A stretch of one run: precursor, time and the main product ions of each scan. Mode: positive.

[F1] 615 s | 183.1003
164.9578 <165>
150.9650 <207>
138.9689 <162>
136.9301 <267>
135.0457 <427>
135.0015 <333>
133.0252 <354>
126.9690 <301>
122.9950 <373>
120.0062 <257>
109.0975 <249>
106.9772 <335>
106.9552 <441>
103.0142 <372>
102.0161 <339>
95.0820 <489>
93.0699 <999>
58.9606 <241>

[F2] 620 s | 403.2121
403.2118 <999>
395.2286 <111>
371.8356 <8>

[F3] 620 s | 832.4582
832.4583 <999>
830.7751 <69>
830.4852 <99>
830.4428 <74>
829.3754 <76>
829.2425 <68>
827.7437 <84>
827.6797 <63>
824.0867 <60>
819.9817 <69>
816.4321 <71>
814.6941 <70>
784.4528 <69>
770.6077 <59>
770.3710 <70>
748.5267 <69>
744.9980 <69>
743.5347 <46>

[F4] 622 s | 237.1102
219.0287 <150>
219.0165 <415>
218.9347 <403>
204.9816 <261>
192.9443 <155>
191.0253 <82>
190.9434 <426>
175.1123 <531>
172.9555 <483>
172.9342 <245>
158.9636 <490>
151.1086 <413>
129.0683 <630>
128.9488 <100>
89.9537 <422>
85.0073 <37>
84.9577 <999>
57.0668 <213>

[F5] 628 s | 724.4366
724.4360 <999>
722.9141 <190>
722.7316 <215>
722.6376 <382>
722.5211 <165>
722.3527 <191>
722.2712 <163>
721.6036 <173>
718.6775 <147>
718.3876 <149>
717.5367 <175>
714.6473 <150>
707.9041 <151>
696.7070 <149>
695.3823 <149>
694.0022 <151>
693.5770 <150>
688.3807 <159>

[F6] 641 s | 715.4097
715.4083 <999>
713.7741 <64>
713.5780 <62>
713.3344 <67>
711.7836 <65>
708.4205 <62>
707.9722 <48>
706.2007 <63>
703.4034 <62>
702.9536 <48>
697.2182 <63>
669.7906 <62>
660.8105 <63>
611.4796 <62>
583.1068 <52>
509.8967 <50>
456.2236 <41>
443.2593 <42>

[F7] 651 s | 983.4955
983.4931 <999>
981.6902 <90>
981.0521 <93>
980.8083 <167>
980.6154 <82>
980.2531 <82>
979.9880 <91>
979.8071 <87>
979.4597 <166>
978.1821 <96>
977.3696 <82>
975.9764 <82>
962.4291 <82>
937.5062 <122>
885.7783 <85>
881.7244 <82>
875.2314 <83>
836.7778 <84>

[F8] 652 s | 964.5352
964.5336 <999>
962.6381 <90>
962.4377 <186>
962.3718 <102>
962.0683 <129>
961.9922 <84>
961.7649 <82>
960.9555 <81>
940.9816 <82>
929.9591 <81>
906.6500 <81>
896.1367 <80>
893.0177 <80>
849.1492 <80>
826.9062 <82>
767.9998 <82>
753.3655 <81>
608.3555 <80>

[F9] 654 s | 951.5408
951.5343 <999>
949.3195 <23>
948.9180 <26>
947.5947 <23>
944.3227 <23>
935.7961 <24>
935.5839 <23>
917.8521 <23>
916.0858 <22>
915.7299 <23>
887.1462 <23>
858.9666 <23>
857.1992 <23>
856.4451 <24>
832.3076 <23>
811.4048 <23>
773.7934 <22>
583.6644 <23>

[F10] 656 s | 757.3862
757.3862 <999>
755.8819 <180>
755.7635 <267>
755.6550 <235>
755.5817 <230>
755.4362 <112>
755.1321 <120>
754.9385 <140>
754.7455 <112>
754.4507 <112>
753.4925 <219>
751.8067 <116>
739.7602 <114>
717.5950 <113>
671.1241 <114>
650.7222 <113>
650.5417 <115>
474.7842 <113>

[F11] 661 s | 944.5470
942.5712 <850>
942.0776 <999>
940.9293 <847>
940.7334 <732>
940.3823 <467>
938.4132 <756>
937.0082 <756>
933.3146 <730>
923.9148 <726>
920.8701 <387>
910.0768 <352>
904.5295 <661>
870.8516 <752>
866.0650 <747>
785.2441 <353>
780.2061 <747>
657.9854 <410>
93.0729 <616>

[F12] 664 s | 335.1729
335.3208 <26>
335.2592 <43>
335.1730 <999>
335.0464 <24>

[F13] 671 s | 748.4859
748.4910 <999>
746.9249 <94>
746.5168 <174>
746.4109 <86>
745.9000 <86>
743.8890 <80>
742.6324 <79>
741.2898 <78>
740.1415 <83>
739.5811 <78>
724.3809 <78>
721.8036 <79>
719.2221 <79>
718.1180 <78>
712.4356 <79>
701.7019 <78>
696.7855 <78>
692.4180 <78>

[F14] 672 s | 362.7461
362.7442 <999>
357.1868 <9>
352.2344 <12>
340.0543 <18>
155.1049 <18>

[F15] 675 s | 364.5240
349.8513 <743>
284.1374 <513>
262.1234 <494>
234.0720 <763>
233.0691 <547>
227.1011 <803>
218.0997 <999>
196.0855 <389>
195.0808 <182>
189.0463 <211>
177.1089 <452>
175.0566 <336>
162.0632 <581>
152.0587 <423>
145.0137 <756>
100.9919 <287>
89.0633 <515>
73.0658 <222>

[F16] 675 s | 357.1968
321.1226 <80>
307.1512 <348>
284.1447 <144>
262.1262 <312>
196.0889 <293>
177.1149 <178>
174.0747 <925>
152.0597 <355>
134.0915 <76>
133.0847 <395>
131.0636 <999>
117.0532 <361>
108.0348 <168>
89.0590 <844>
86.0199 <405>
73.0269 <176>
71.0508 <66>
64.0048 <175>

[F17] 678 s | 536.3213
306.1576 <40>
265.1643 <34>
256.1804 <33>
243.1198 <35>
221.1367 <32>
210.1163 <36>
199.0977 <36>
188.1030 <148>
178.1134 <78>
177.1118 <147>
166.0916 <103>
144.0777 <227>
134.0876 <57>
133.0868 <240>
90.0604 <55>
89.0599 <999>
87.0426 <76>
67.0153 <102>

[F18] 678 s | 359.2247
343.0464 <364>
332.3549 <193>
295.1263 <440>
265.1601 <711>
243.9109 <145>
243.1573 <627>
243.1227 <108>
221.9230 <74>
221.1399 <479>
199.1720 <206>
199.1205 <284>
177.1079 <999>
133.0880 <310>

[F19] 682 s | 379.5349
365.1477 <883>
337.1715 <688>
328.1628 <498>
321.1232 <394>
293.1501 <417>
263.1215 <347>
262.1209 <521>
240.1128 <640>
233.0685 <532>
228.1060 <352>
196.0831 <964>
189.0432 <638>
154.0565 <691>
144.0793 <671>
133.0844 <783>
97.0631 <360>
89.0611 <498>
67.0151 <999>

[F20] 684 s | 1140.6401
1140.6447 <999>
1139.0334 <51>
1138.9611 <55>
1138.1514 <44>
1137.5483 <62>
1137.2861 <54>
1136.8689 <17>
1136.3885 <55>
1136.0170 <56>
1132.6779 <18>
1132.3160 <48>
1131.6725 <14>
1120.9069 <55>
1048.8124 <16>
1015.0236 <55>
967.8190 <39>
967.6540 <49>
273.1515 <25>

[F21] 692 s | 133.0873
101.0076 <161>
100.9338 <210>
86.9527 <208>
79.0514 <38>
70.0622 <41>
68.9824 <999>
56.9428 <122>
55.0023 <42>

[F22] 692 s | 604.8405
604.8414 <999>
89.0602 <13>

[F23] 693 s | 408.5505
394.1987 <337>
393.8724 <225>
379.1951 <117>
365.1447 <167>
349.8503 <188>
322.1227 <110>
277.1026 <193>
265.1582 <167>
240.1137 <295>
234.0754 <144>
233.0663 <284>
218.0998 <459>
166.0842 <117>
133.0862 <450>
124.0788 <223>
123.0474 <359>
89.0598 <999>
67.0149 <113>

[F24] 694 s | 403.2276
403.2273 <999>
298.1664 <7>
254.1380 <5>
219.0820 <12>
177.1103 <15>
166.0910 <13>
89.0599 <8>
67.0169 <17>

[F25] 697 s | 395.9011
395.9004 <999>
377.1222 <10>
353.2116 <11>
346.2017 <18>
309.1887 <15>
272.8180 <21>
254.1384 <7>
232.1301 <15>
221.1398 <28>
214.1190 <11>
210.1156 <12>
188.1012 <5>
177.1116 <6>
166.0887 <21>
133.0859 <14>
89.0601 <45>

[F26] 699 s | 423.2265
423.2272 <999>
409.2163 <19>
347.1649 <9>
240.1092 <24>
234.0793 <9>
233.0699 <16>
219.0809 <15>
218.1010 <22>
196.0855 <22>
189.0418 <10>
184.0622 <11>
139.0508 <15>
133.0867 <23>
123.0392 <19>
111.0151 <11>
100.9913 <11>
89.0593 <106>
58.0378 <13>

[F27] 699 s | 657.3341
657.3344 <999>
655.5748 <26>
655.5482 <31>
655.4376 <30>
654.8923 <7>
654.8022 <29>
654.1674 <13>
653.1942 <8>
652.1632 <29>
650.4504 <14>
649.7921 <7>
634.8332 <61>
634.3331 <153>
618.6486 <29>
594.0533 <21>
584.2708 <28>
259.1470 <18>
95.0487 <11>

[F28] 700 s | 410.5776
403.9254 <999>
397.4715 <304>
352.6780 <604>
278.1522 <278>
276.1584 <963>
265.1661 <324>
243.1465 <902>
221.1402 <334>
199.1223 <687>
144.0791 <631>
133.0822 <456>
89.0598 <748>
73.0647 <466>

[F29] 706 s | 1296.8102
1296.8096 <999>
1295.1237 <146>
1294.9344 <68>
1294.8063 <15>
1294.6367 <70>
1294.2422 <69>
1293.6080 <10>
1290.9197 <71>
1289.4493 <8>
1289.3212 <71>
1288.6658 <10>
1288.5146 <122>
1253.4203 <10>
1253.2733 <67>
1109.5577 <15>
1030.6874 <17>
645.8632 <24>
623.8347 <9>

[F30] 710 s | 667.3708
667.3702 <999>
665.1627 <16>
664.8290 <17>
664.0008 <16>
659.3995 <11>
645.3601 <6>
637.8804 <7>
637.3829 <6>
601.3300 <10>
572.4785 <6>
512.9722 <16>

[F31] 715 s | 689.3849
689.3839 <999>
687.2542 <16>
677.7587 <14>
659.8853 <18>
659.3840 <6>
306.1547 <16>
265.1594 <6>
177.1095 <5>

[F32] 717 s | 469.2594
469.2602 <999>
462.9390 <22>
462.2610 <30>
457.2719 <12>
439.2496 <22>
364.2088 <11>
345.8720 <10>
345.1841 <16>
188.1024 <11>
111.0421 <23>

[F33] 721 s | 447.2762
447.2756 <999>
403.9167 <10>
353.2182 <19>
309.1943 <17>
287.6863 <8>
287.1758 <10>
266.1685 <16>
265.1642 <21>
252.8855 <10>
243.1536 <74>
221.1398 <67>
199.1262 <19>
177.1116 <43>
168.1073 <11>
155.1025 <18>
133.0828 <10>
89.0577 <20>
80.0555 <16>

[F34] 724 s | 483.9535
483.9537 <999>
346.2007 <7>
309.1904 <6>
221.1395 <5>
210.1180 <22>
177.1106 <7>
155.0991 <7>
133.0880 <8>
102.0669 <5>
89.0598 <5>

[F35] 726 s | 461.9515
461.9508 <999>
397.2440 <16>
331.7104 <12>
331.2076 <19>
309.6957 <13>
309.1894 <21>
287.1761 <20>
279.8372 <12>
265.1642 <21>
243.1535 <55>
221.1403 <50>
199.1252 <9>
177.1120 <18>
155.1003 <26>
146.0953 <13>
111.0767 <11>
89.0598 <22>
80.0539 <10>

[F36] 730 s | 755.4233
755.4229 <999>
752.5763 <20>
752.1129 <20>
747.4440 <7>
725.9198 <28>
725.4202 <17>
721.7849 <21>
698.0204 <5>
661.1649 <7>

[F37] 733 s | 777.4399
777.4376 <999>
773.3599 <16>
748.4149 <7>
747.9374 <17>
747.9025 <8>
747.4420 <14>
724.4069 <6>
707.2676 <15>
328.1779 <9>
223.1504 <8>
175.0993 <8>
151.0754 <6>

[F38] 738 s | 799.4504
799.4485 <999>
791.4714 <5>
770.4297 <10>
769.9465 <17>
769.4571 <12>
753.0290 <18>
192.7737 <5>
177.1115 <6>
55.0566 <12>

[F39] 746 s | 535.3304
535.3292 <999>
463.2787 <6>
397.2488 <9>
375.2288 <10>
331.2030 <8>
309.6909 <10>
309.1889 <8>
287.1778 <11>
265.1655 <22>
243.1557 <15>
221.1371 <17>
199.1279 <30>
177.1134 <17>
155.0985 <11>
133.0868 <7>
89.0607 <21>

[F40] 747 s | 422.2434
422.2429 <999>
381.2318 <22>
365.8685 <21>
337.8580 <17>
329.9519 <26>
287.1758 <27>
278.1486 <44>
265.1659 <30>
263.8090 <20>
243.1465 <29>
234.7846 <24>
219.1127 <16>
213.1447 <18>
177.1125 <28>
131.0617 <19>
124.0787 <18>
73.0642 <33>
58.0404 <27>

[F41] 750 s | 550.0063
550.0057 <999>
507.3210 <6>
441.2714 <6>
397.2452 <8>
375.2302 <10>
353.2201 <14>
323.8643 <5>
309.1911 <9>
294.8490 <6>
280.1776 <7>
265.1640 <23>
243.1525 <20>
221.1411 <25>
199.1276 <25>
177.1143 <13>
133.0846 <9>
89.0589 <9>
80.0584 <5>

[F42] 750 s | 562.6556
562.6542 <999>
547.9767 <23>
527.6360 <11>
505.8265 <13>
503.7495 <5>
439.2484 <14>
420.2945 <6>
409.6833 <14>
340.3045 <8>
336.8656 <8>
284.2075 <11>
265.1695 <15>
221.1344 <5>
188.1019 <11>
175.0869 <11>
133.0856 <13>
89.0624 <24>

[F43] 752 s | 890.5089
890.5092 <999>
890.0095 <14>
889.6425 <7>

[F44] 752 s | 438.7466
438.7433 <999>
435.0178 <152>
434.7727 <257>
424.0131 <33>
423.7648 <20>
423.4847 <21>
411.9370 <21>
388.2422 <21>
376.9501 <34>
323.8638 <38>
314.8704 <38>
278.1473 <37>
277.8098 <37>
265.1628 <26>
232.1294 <22>
221.1409 <21>
168.1071 <27>
152.0557 <20>

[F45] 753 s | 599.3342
599.3331 <999>
584.6526 <16>
540.6235 <17>
529.2582 <18>
405.2077 <15>
324.1216 <16>
303.1091 <19>
254.1418 <25>
210.1164 <18>
177.1127 <42>
166.0920 <35>
146.0941 <17>
144.0773 <68>
133.0873 <109>
103.0407 <18>
102.0672 <45>
89.0601 <311>
80.0567 <17>

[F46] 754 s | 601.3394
601.3396 <999>
595.0125 <6>
594.3111 <9>
585.3128 <16>
573.0188 <16>
571.9987 <8>
571.9705 <5>
477.2622 <14>
189.0427 <6>

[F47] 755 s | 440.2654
440.2654 <999>
435.7780 <13>
435.5253 <52>
424.5084 <13>
397.2392 <15>
392.7538 <18>
331.1960 <14>
309.8675 <15>
301.8520 <21>
287.1761 <18>
273.1555 <60>
272.8279 <21>
228.7981 <18>
221.1411 <21>
199.1281 <20>
177.1135 <38>
133.0866 <22>
73.0286 <14>

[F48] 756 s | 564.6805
564.6805 <999>
529.8251 <7>
529.3224 <9>
463.7854 <8>
287.1856 <9>
265.1671 <20>
244.1474 <13>
243.1512 <33>
221.1403 <31>
199.1763 <10>
199.1268 <10>
177.1124 <22>
157.0887 <8>
155.0969 <15>
134.0878 <11>
133.0867 <27>
102.0686 <8>
89.0591 <11>

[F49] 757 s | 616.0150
616.0152 <999>
589.4754 <14>
469.2872 <10>
464.2534 <6>
408.9392 <6>
298.1672 <5>
221.1175 <14>
188.1040 <8>
177.1065 <8>
140.9993 <7>
117.0893 <8>
86.9544 <6>

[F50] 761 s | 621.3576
621.3537 <999>
618.9583 <9>
618.8960 <19>
618.2709 <19>
607.1955 <8>
606.6827 <14>
606.6274 <17>
601.6821 <12>
592.3289 <6>
515.8952 <11>
497.9505 <10>
458.1810 <6>
365.8637 <9>
254.1456 <13>
241.1048 <9>
199.1256 <14>
89.0616 <6>

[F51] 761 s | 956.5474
956.5480 <999>
953.8333 <8>
570.9326 <7>

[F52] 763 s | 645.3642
645.3644 <999>
642.9371 <14>
642.2948 <13>
641.8803 <13>
639.3559 <6>
633.9920 <13>
628.4517 <13>
614.3242 <11>
584.1118 <10>
569.8362 <9>
556.9393 <7>
494.2563 <13>
117.0889 <5>
113.0383 <8>
64.9287 <5>

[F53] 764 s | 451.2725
451.2690 <999>
446.2775 <41>
446.0281 <37>
441.0199 <27>
418.7410 <22>
414.2512 <22>
361.7289 <33>
342.1974 <13>
331.1973 <27>
302.1819 <20>
265.1665 <56>
243.1525 <26>
221.1369 <24>
177.1068 <12>
157.0835 <13>
155.1028 <16>
122.0560 <15>
89.0598 <23>

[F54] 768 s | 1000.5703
1000.5744 <999>
1000.4481 <5>
1000.0815 <24>

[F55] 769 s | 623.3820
623.3825 <999>
619.1453 <17>
618.0362 <9>
604.8627 <9>
529.8256 <10>
529.3172 <12>
441.2648 <9>
419.2614 <11>
353.2261 <15>
324.0157 <14>
287.1762 <10>
265.1687 <9>
221.1419 <14>
187.0944 <9>
177.1156 <13>
133.0859 <13>
102.0670 <13>
89.0596 <16>

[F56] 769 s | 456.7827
456.7821 <999>
441.2701 <20>
375.2331 <27>
368.2307 <25>
367.8997 <29>
353.2244 <21>
339.8534 <22>
324.2021 <47>
323.8648 <36>
265.1684 <77>
243.1514 <36>
235.8186 <26>
221.1413 <77>
177.1101 <59>
168.1078 <38>
155.0993 <20>
133.0835 <51>
89.0593 <44>

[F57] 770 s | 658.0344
658.0350 <999>
654.5817 <22>
653.3751 <8>
653.2856 <12>
653.0481 <10>
652.7065 <19>
645.3589 <20>
638.7148 <7>
638.3730 <21>
629.0644 <9>
627.0257 <9>
592.3276 <9>
456.2996 <10>
155.1010 <9>

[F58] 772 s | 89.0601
86.9535 <102>
56.9418 <999>

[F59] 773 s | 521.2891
521.2886 <999>
517.5391 <20>
516.8046 <15>
516.2875 <15>
514.4309 <13>
512.0303 <19>
511.0337 <17>
510.5248 <26>
510.2857 <24>
507.3182 <13>
506.5418 <34>
506.3058 <18>
506.2829 <21>
284.8916 <21>
265.1651 <21>
263.1620 <15>
227.1204 <15>
80.0503 <14>

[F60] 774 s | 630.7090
630.7072 <999>
628.5635 <8>
628.1218 <61>
627.7653 <34>
622.6029 <13>
621.4716 <62>
619.7723 <44>
618.5926 <9>
618.3387 <9>
615.5038 <14>
598.1392 <23>
538.1207 <12>
519.2626 <19>
504.7861 <31>
498.7225 <17>
483.2836 <24>
373.0704 <14>
320.8672 <25>

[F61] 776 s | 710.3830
710.3861 <999>
708.7852 <55>
705.8547 <27>
705.1763 <28>
704.9528 <27>
704.3997 <18>
698.7351 <28>
695.7261 <24>
695.3790 <84>
695.1108 <18>
695.0460 <133>
694.7092 <79>
694.4042 <20>
693.4999 <28>
688.7187 <23>
636.7944 <28>
632.6844 <26>
597.9296 <28>

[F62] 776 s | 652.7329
652.7335 <999>
650.6246 <25>
649.4289 <8>
639.3823 <8>
563.3185 <9>
542.9138 <25>
463.2821 <10>
419.2643 <8>
375.2353 <26>
319.1723 <17>
309.1876 <29>
280.1519 <15>
221.1386 <32>
220.7556 <9>
177.1130 <34>
155.0979 <14>
133.0862 <47>
73.0634 <15>

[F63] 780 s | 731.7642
731.7618 <999>
729.5101 <15>
728.9760 <14>
728.4046 <15>
726.4306 <19>
726.1156 <16>
726.0731 <11>
725.6830 <8>
725.2340 <15>
724.5395 <16>
712.0815 <14>
712.0495 <8>
711.7476 <19>
711.4213 <20>
709.5693 <15>
683.1916 <15>
679.5160 <8>
455.7797 <15>

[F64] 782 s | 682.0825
682.0786 <999>
680.3603 <40>
679.4438 <35>
678.1893 <38>
676.5901 <38>
669.4379 <36>
664.3761 <36>
632.0411 <28>
607.7581 <32>
568.2839 <36>
507.3150 <29>
441.2624 <31>
323.8513 <30>
243.1489 <27>
221.1408 <35>
146.0930 <25>
133.0873 <65>
89.0617 <31>

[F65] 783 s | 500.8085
500.8085 <999>
494.8025 <53>
468.8450 <27>
454.9893 <16>
450.8291 <29>
436.8810 <35>
411.9173 <59>
367.9005 <68>
353.2136 <23>
324.2098 <48>
323.8728 <38>
309.1924 <52>
287.1695 <18>
265.1579 <13>
221.1373 <55>
177.1094 <18>
124.0807 <44>
89.0564 <15>

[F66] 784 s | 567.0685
567.0683 <999>
556.5601 <22>
556.3060 <33>
556.0560 <20>
545.0470 <27>
428.7394 <23>
263.1052 <19>
240.1124 <19>
221.1408 <24>
177.1119 <50>
166.0913 <29>
149.0890 <23>
144.0793 <23>
133.0865 <119>
111.0434 <39>
102.0686 <23>
89.0594 <74>
80.0541 <17>

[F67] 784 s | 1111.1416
1111.1432 <999>
1100.6283 <5>
903.6843 <7>
827.5234 <6>

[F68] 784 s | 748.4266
748.4276 <999>
740.7949 <5>
738.3134 <18>
733.8256 <7>
723.8060 <7>
716.3646 <17>
667.0222 <7>
541.5807 <6>
497.7734 <9>

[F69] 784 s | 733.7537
733.7540 <999>
732.2060 <16>
718.7209 <7>
616.3611 <8>
305.1551 <7>
221.1380 <6>
211.1193 <6>

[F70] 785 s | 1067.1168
1067.1163 <999>
1065.2460 <5>
1064.6050 <25>
1062.6017 <10>
1031.4556 <8>
935.7198 <5>
914.6433 <23>
567.3698 <8>
67.9342 <7>

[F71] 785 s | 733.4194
733.4185 <999>
731.1563 <18>
729.8394 <12>
727.4953 <8>
726.2960 <18>
723.0154 <19>
721.7103 <18>
719.4294 <12>
662.3024 <9>
661.6351 <6>
656.2375 <5>
607.9097 <7>
542.6012 <8>
408.2345 <10>
276.1457 <10>
232.1337 <11>
89.0597 <7>

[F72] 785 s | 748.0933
748.0941 <999>
745.0681 <5>
744.8737 <6>
743.9274 <19>
743.8367 <20>
742.0990 <8>
741.7426 <6>
723.2169 <6>
718.9713 <15>
695.5719 <8>
188.1019 <13>
133.0848 <6>
131.0658 <10>

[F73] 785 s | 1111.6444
1111.6447 <999>
1107.6884 <8>
1090.2618 <18>
270.3387 <10>

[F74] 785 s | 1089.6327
1089.6318 <999>
1087.7599 <18>
1086.5936 <18>
1085.7271 <10>
900.7293 <18>
253.1220 <9>

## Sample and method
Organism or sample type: Mus musculus
MS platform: 6545 Q-TOF LC/MS
Extract: chloroform-methanol-water (1:3:1)
Health: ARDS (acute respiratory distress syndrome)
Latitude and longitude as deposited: 40.00 N, 83.02 W
Material: bronchoalveolar lavage fluid
Treatment: IL-4 engineered extracellular vesicles
Study: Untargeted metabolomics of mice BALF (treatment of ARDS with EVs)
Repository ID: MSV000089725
